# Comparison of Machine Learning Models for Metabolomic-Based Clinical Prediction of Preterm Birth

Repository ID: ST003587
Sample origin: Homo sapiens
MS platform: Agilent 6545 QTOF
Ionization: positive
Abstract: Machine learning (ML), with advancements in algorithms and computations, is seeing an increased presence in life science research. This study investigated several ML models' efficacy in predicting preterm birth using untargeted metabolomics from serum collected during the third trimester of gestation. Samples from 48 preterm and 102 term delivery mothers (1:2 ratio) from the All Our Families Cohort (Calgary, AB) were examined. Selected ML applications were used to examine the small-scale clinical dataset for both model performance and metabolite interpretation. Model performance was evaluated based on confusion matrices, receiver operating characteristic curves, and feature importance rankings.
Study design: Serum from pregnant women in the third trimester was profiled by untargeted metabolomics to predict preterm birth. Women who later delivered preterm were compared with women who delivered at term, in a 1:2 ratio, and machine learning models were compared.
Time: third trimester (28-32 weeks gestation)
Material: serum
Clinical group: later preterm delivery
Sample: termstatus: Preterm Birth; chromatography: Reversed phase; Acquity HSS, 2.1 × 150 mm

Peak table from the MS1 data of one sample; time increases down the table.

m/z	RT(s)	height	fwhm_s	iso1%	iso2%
731.463	632	6.8e2	13	-	-
495.341	633	1.5e3	12	-	-
495.306	634	1.0e3	13	88	-
380.244	634	1.3e3	10	42	-
283.223	634	1.0e3	5	-	-
581.384	635	7.1e2	14	-	-
732.544	635	6.5e2	12	-	-
480.965	635	8.2e2	13	-	-
589.900	636	1.8e3	13	25	-
709.451	636	9.4e2	14	-	-
303.230	636	7.5e2	4	-	-
592.879	637	3.2e3	13	-	-
473.328	637	1.1e3	14	-	-
140.951	637	6.8e2	57	-	-
379.244	637	6.5e2	5	-	-
475.806	638	4.4e3	11	-	-
464.816	638	6.1e2	14	-	-
317.208	639	1.1e3	4	-	-
480.630	639	1.0e3	15	-	-
91.007	639	8.6e2	102	-	-
927.620	639	8.5e2	12	-	-
709.952	639	7.8e2	13	-	-
335.182	639	4.2e3	3	-	-
472.827	639	2.9e3	12	14	-
399.197	639	1.3e3	4	30	-
590.402	639	1.2e3	13	-	-
142.976	639	8.9e2	68	-	-
236.164	640	2.2e3	4	16	-
421.230	640	1.5e3	4	-	-
199.093	640	1.1e3	4	36	-
262.143	640	1.1e3	4	-	-
91.504	640	2.7e3	157	-	-
336.185	640	6.2e2	4	-	-
277.179	641	3.3e3	4	20	-
178.580	641	2.2e3	4	25	-
464.312	641	1.9e3	8	-	-
335.218	641	1.2e3	8	-	-
684.960	642	6.0e2	12	80	-
559.373	642	7.5e2	13	57	-
283.223	643	1.7e3	4	-	-
694.477	643	1.5e3	10	26	-
70.991	643	1.2e3	126	-	-
687.939	643	1.0e3	14	-	-
465.955	643	1.0e3	12	-	-
568.388	643	1.2e3	14	-	-
693.474	644	4.8e3	9	-	-
466.289	644	1.1e3	8	-	-
371.275	644	8.2e2	16	-	-
544.004	644	6.5e2	13	-	-
327.249	644	1.1e3	23	-	-
567.887	645	2.0e3	12	23	-
687.438	645	1.5e3	13	-	-
883.594	645	1.3e3	11	-	-
442.300	645	6.6e2	12	59	-
503.353	646	8.7e2	7	-	-
529.663	646	6.3e2	13	-	-
373.233	646	5.9e2	5	-	-
354.262	647	8.1e2	4	-	-
884.597	647	6.4e2	11	-	-
331.187	647	4.1e3	3	17	-
451.279	647	7.2e2	12	66	-
450.814	647	1.9e3	13	-	-
662.947	647	9.3e2	14	65	-
335.124	648	1.6e3	4	21	-
451.315	649	9.4e2	13	35	-
367.186	649	8.7e2	6	-	-
508.374	649	1.3e3	7	-	-
281.171	649	1.1e3	5	-	-
567.348	649	2.5e3	5	29	-
665.425	650	2.3e3	14	67	-
545.874	650	2.2e3	13	59	-
529.329	650	7.9e2	14	-	-
537.360	651	7.8e2	14	-	-
295.166	651	1.1e3	4	-	-
548.853	651	3.9e3	12	-	-
409.197	652	2.0e3	4	22	-
643.412	652	2.7e3	13	70	-
514.653	652	8.4e2	9	73	-
428.800	653	1.3e3	11	49	-
650.451	653	8.2e2	10	-	-
431.278	653	4.6e3	12	44	-
644.414	653	7.4e2	12	-	-
649.448	654	2.6e3	9	-	-
641.435	654	7.3e2	13	-	-
314.304	654	6.1e2	4	-	-
354.262	654	7.5e2	3	-	-
331.187	655	3.7e3	3	16	-
518.367	655	2.1e3	3	27	-
839.568	655	1.9e3	10	47	-
567.348	655	1.8e3	3	-	-
343.223	655	1.2e3	4	27	-
640.934	655	1.1e3	13	-	-
319.223	655	9.6e2	7	-	-
140.068	655	9.6e2	4	-	-
517.273	655	2.6e3	2	31	-
490.335	655	1.5e3	3	30	-
329.207	655	8.2e2	4	-	-
345.239	655	7.6e2	5	-	-
341.205	655	6.1e2	3	-	-
339.156	656	2.9e3	4	18	39
695.395	656	1.8e3	3	38	-
226.950	656	6.8e2	2	-	-
369.127	656	1.1e3	3	-	-
90.976	656	6.2e2	3	-	-
465.244	656	1.1e3	4	-	-
738.472	656	6.3e2	9	67	-
280.159	657	9.2e2	5	-	-
523.861	657	2.0e3	14	-	-
579.291	657	2.9e3	4	28	-
279.158	658	4.1e3	5	-	-
515.347	658	8.2e2	12	-	-
411.092	658	1.5e3	4	28	19
409.197	658	1.5e3	6	26	-
324.216	659	3.4e3	5	23	-
618.921	659	1.2e3	13	72	-
621.900	660	2.2e3	12	42	-
524.362	660	1.1e3	13	39	-
499.978	660	7.3e2	14	79	-
591.405	661	7.6e2	3	-	-
621.398	661	3.2e3	14	-	-
796.545	661	7.9e2	10	-	-
505.329	662	9.2e2	13	-	-
354.263	662	2.3e3	4	23	-
795.542	662	2.0e3	10	-	-
716.459	662	6.7e2	14	78	-
309.205	662	6.3e2	4	-	-
547.379	663	1.1e3	3	31	-
353.207	663	1.0e3	4	-	-
485.637	663	6.3e2	14	-	-
409.265	663	2.3e3	12	43	-
501.847	664	2.0e3	12	-	-
503.353	664	1.6e3	4	-	-
327.229	665	3.9e3	4	20	-
504.827	665	2.9e3	12	-	-
485.303	665	6.6e2	16	-	-
331.223	666	1.5e3	6	24	-
605.421	666	1.3e3	9	-	-
502.350	666	1.1e3	14	-	-
596.908	666	1.2e3	12	69	-
493.334	666	7.1e2	14	-	-
459.327	666	2.4e3	4	23	-
599.385	667	3.4e3	13	62	-
415.301	667	3.6e3	4	23	-
186.583	668	6.9e2	4	-	-
371.275	669	4.3e3	4	19	-
600.388	669	8.3e2	14	-	-
694.445	670	8.7e2	14	73	-
683.433	671	6.4e2	4	-	-
482.313	672	4.4e3	12	15	-
479.834	672	1.4e3	12	53	-
361.176	672	1.4e3	6	28	-
297.239	672	1.2e3	10	-	-
577.372	673	3.2e3	14	-	-
482.814	673	2.3e3	11	-	-
751.516	673	1.7e3	10	39	-
639.405	674	7.1e2	6	42	-
669.954	674	6.0e2	12	-	-
574.894	674	1.3e3	13	-	-
545.306	674	6.3e2	4	-	-
581.364	674	1.5e3	7	28	-
577.874	675	2.1e3	13	40	-
575.396	675	8.6e2	13	-	-
595.379	676	8.6e2	5	43	-
672.432	676	1.3e3	14	68	-
349.176	677	1.3e3	4	-	-
551.353	677	1.0e3	5	-	-
391.186	678	7.5e2	5	-	-
345.238	679	6.1e2	4	-	-
507.327	679	9.2e2	4	32	-
190.598	679	6.0e2	3	-	-
439.187	679	1.7e3	4	32	34
211.111	679	9.2e2	5	-	-
385.167	679	7.8e2	3	-	-
463.300	680	6.4e2	4	-	-
509.307	680	4.2e3	4	25	-
532.382	680	1.5e3	4	28	-
552.881	680	1.2e3	12	-	-
460.299	681	2.8e3	12	47	-
321.239	681	1.3e3	4	-	-
897.609	681	6.5e2	10	48	-
555.359	681	2.9e3	13	64	-
553.383	681	7.7e2	12	36	-
341.265	682	7.0e2	6	-	-
647.941	682	6.3e2	12	-	-
556.363	683	6.5e2	10	-	-
505.347	683	6.3e2	5	-	-
650.420	683	1.5e3	12	67	-
201.975	683	1.1e3	85	-	-
457.821	683	1.0e3	11	-	-
707.489	684	1.0e3	9	36	-
361.176	686	1.4e3	8	22	-
649.447	686	6.5e2	6	-	-
531.369	687	6.0e2	16	-	-
313.213	687	4.1e3	4	18	-
327.228	688	2.8e3	4	21	-
479.260	688	2.1e3	4	24	-
336.288	688	6.5e2	5	-	-
350.304	688	9.3e2	4	-	-
605.421	688	7.4e2	5	38	-
628.406	689	1.3e3	15	67	-
